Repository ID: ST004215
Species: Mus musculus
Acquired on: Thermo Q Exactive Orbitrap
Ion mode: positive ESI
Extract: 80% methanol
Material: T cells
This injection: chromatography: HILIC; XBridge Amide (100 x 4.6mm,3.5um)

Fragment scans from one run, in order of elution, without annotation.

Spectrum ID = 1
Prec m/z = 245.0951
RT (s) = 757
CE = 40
# peak_mz	Rel. Int.
181.097	9
162.050	3
104.992	39
80.948	100
$$$$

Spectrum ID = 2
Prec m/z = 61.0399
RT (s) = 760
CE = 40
# peak_mz	Rel. Int.
61.040	100
56.647	15
55.781	12
$$$$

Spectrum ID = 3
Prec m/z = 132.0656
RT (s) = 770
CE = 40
# peak_mz	Rel. Int.
86.096	100
69.070	4
$$$$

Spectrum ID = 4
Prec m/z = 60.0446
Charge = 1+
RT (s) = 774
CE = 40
# peak_mz	Rel. Int.
60.045	100
54.888	41
50.359	37
$$$$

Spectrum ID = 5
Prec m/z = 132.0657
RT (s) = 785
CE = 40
# peak_mz	Rel. Int.
86.096	100
69.070	4
$$$$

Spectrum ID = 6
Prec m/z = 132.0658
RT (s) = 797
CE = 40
# peak_mz	Rel. Int.
86.096	100
69.070	4
$$$$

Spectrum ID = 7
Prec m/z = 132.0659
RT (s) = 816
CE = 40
# peak_mz	Rel. Int.
86.096	100
69.070	4
$$$$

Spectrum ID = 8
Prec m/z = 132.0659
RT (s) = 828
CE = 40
# peak_mz	Rel. Int.
86.096	100
69.070	4
$$$$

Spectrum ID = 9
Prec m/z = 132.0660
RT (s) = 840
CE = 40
# peak_mz	Rel. Int.
86.096	100
69.070	4
$$$$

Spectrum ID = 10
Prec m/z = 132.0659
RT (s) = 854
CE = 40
# peak_mz	Rel. Int.
86.096	100
69.070	4
$$$$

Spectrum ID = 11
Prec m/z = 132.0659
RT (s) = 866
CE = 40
# peak_mz	Rel. Int.
86.096	100
69.070	3
$$$$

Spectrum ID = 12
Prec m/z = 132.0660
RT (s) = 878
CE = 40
# peak_mz	Rel. Int.
86.096	100
69.070	4
$$$$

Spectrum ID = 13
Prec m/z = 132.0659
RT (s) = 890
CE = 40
# peak_mz	Rel. Int.
86.096	100
69.070	4
$$$$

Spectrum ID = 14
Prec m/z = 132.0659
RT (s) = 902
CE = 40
# peak_mz	Rel. Int.
86.096	100
69.070	3
$$$$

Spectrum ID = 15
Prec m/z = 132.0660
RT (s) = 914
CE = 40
# peak_mz	Rel. Int.
86.096	100
69.070	3
$$$$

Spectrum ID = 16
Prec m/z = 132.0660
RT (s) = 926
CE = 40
# peak_mz	Rel. Int.
86.096	100
69.070	5
$$$$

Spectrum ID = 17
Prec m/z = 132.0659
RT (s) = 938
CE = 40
# peak_mz	Rel. Int.
86.096	100
69.070	4
$$$$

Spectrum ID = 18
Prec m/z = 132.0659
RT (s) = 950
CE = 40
# peak_mz	Rel. Int.
86.096	100
69.070	5
$$$$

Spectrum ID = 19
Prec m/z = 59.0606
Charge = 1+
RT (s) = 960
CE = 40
# peak_mz	Rel. Int.
55.858	97
51.333	100
$$$$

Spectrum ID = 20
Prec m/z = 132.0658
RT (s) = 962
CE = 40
# peak_mz	Rel. Int.
86.096	100
69.070	5
$$$$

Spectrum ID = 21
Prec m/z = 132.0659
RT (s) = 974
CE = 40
# peak_mz	Rel. Int.
86.096	100
69.070	3
$$$$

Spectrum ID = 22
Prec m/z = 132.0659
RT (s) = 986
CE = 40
# peak_mz	Rel. Int.
86.096	100
69.070	3
$$$$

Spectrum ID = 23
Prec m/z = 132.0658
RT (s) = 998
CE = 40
# peak_mz	Rel. Int.
86.096	100
69.070	4
$$$$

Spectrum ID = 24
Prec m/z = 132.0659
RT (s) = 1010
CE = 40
# peak_mz	Rel. Int.
86.096	100
69.070	4
$$$$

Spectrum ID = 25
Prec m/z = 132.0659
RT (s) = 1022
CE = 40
# peak_mz	Rel. Int.
86.096	100
69.070	4
$$$$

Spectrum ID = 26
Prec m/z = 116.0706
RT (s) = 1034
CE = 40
# peak_mz	Rel. Int.
116.071	26
70.065	100
$$$$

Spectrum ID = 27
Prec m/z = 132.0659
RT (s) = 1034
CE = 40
# peak_mz	Rel. Int.
86.096	100
69.070	4
$$$$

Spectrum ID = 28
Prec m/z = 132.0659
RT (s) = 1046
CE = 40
# peak_mz	Rel. Int.
86.096	100
69.070	4
$$$$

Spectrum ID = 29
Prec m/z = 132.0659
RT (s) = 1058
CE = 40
# peak_mz	Rel. Int.
86.096	100
69.070	4
$$$$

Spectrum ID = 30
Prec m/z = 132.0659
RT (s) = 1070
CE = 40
# peak_mz	Rel. Int.
86.096	100
69.070	3
$$$$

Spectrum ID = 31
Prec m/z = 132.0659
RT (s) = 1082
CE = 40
# peak_mz	Rel. Int.
86.096	100
69.070	3
$$$$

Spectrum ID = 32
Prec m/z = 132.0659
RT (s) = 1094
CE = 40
# peak_mz	Rel. Int.
86.096	100
69.070	5
$$$$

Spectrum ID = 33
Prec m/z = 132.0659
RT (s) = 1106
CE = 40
# peak_mz	Rel. Int.
86.096	100
69.070	4
$$$$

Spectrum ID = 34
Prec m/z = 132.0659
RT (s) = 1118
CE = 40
# peak_mz	Rel. Int.
86.096	100
69.070	4
$$$$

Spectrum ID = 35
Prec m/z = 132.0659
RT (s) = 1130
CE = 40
# peak_mz	Rel. Int.
86.096	100
69.070	4
$$$$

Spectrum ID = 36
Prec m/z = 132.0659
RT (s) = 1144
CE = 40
# peak_mz	Rel. Int.
86.096	100
69.070	4
$$$$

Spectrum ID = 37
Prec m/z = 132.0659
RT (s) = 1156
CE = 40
# peak_mz	Rel. Int.
86.096	100
69.070	4
$$$$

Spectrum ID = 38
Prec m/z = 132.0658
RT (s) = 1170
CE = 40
# peak_mz	Rel. Int.
86.096	100
69.070	4
$$$$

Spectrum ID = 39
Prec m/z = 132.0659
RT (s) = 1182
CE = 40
# peak_mz	Rel. Int.
86.096	100
69.070	5
$$$$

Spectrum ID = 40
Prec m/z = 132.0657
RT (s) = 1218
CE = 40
# peak_mz	Rel. Int.
86.096	100
69.070	4
$$$$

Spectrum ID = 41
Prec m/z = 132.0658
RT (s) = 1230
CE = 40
# peak_mz	Rel. Int.
86.096	100
69.070	4
$$$$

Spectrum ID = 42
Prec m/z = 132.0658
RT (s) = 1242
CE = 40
# peak_mz	Rel. Int.
86.096	100
69.070	5
$$$$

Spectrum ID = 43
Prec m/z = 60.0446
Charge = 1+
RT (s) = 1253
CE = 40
# peak_mz	Rel. Int.
58.467	96
58.157	80
57.871	91
57.270	100
56.348	82
55.996	85
55.252	80
54.814	82
54.547	80
53.471	86
53.162	94
53.013	72
51.631	83
50.779	90
50.079	74
50.012	68
$$$$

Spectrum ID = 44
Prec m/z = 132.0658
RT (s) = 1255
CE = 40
# peak_mz	Rel. Int.
86.096	100
69.070	5
$$$$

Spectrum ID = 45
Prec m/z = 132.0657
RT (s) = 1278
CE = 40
# peak_mz	Rel. Int.
86.096	100
69.070	4
$$$$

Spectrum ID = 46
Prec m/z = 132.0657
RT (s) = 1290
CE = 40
# peak_mz	Rel. Int.
86.096	100
69.070	5
$$$$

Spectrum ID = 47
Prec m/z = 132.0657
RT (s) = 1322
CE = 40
# peak_mz	Rel. Int.
86.096	100
69.070	5
$$$$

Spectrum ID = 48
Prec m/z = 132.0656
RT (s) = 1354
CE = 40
# peak_mz	Rel. Int.
86.096	100
69.070	4
$$$$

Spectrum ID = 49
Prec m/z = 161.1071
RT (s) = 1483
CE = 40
# peak_mz	Rel. Int.
161.107	85
144.081	100
136.009	19
74.060	21
$$$$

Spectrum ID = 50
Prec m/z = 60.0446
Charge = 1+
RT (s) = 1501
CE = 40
# peak_mz	Rel. Int.
54.307	100
53.842	76
$$$$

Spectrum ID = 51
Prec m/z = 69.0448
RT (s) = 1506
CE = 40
# peak_mz	Rel. Int.
69.045	100
$$$$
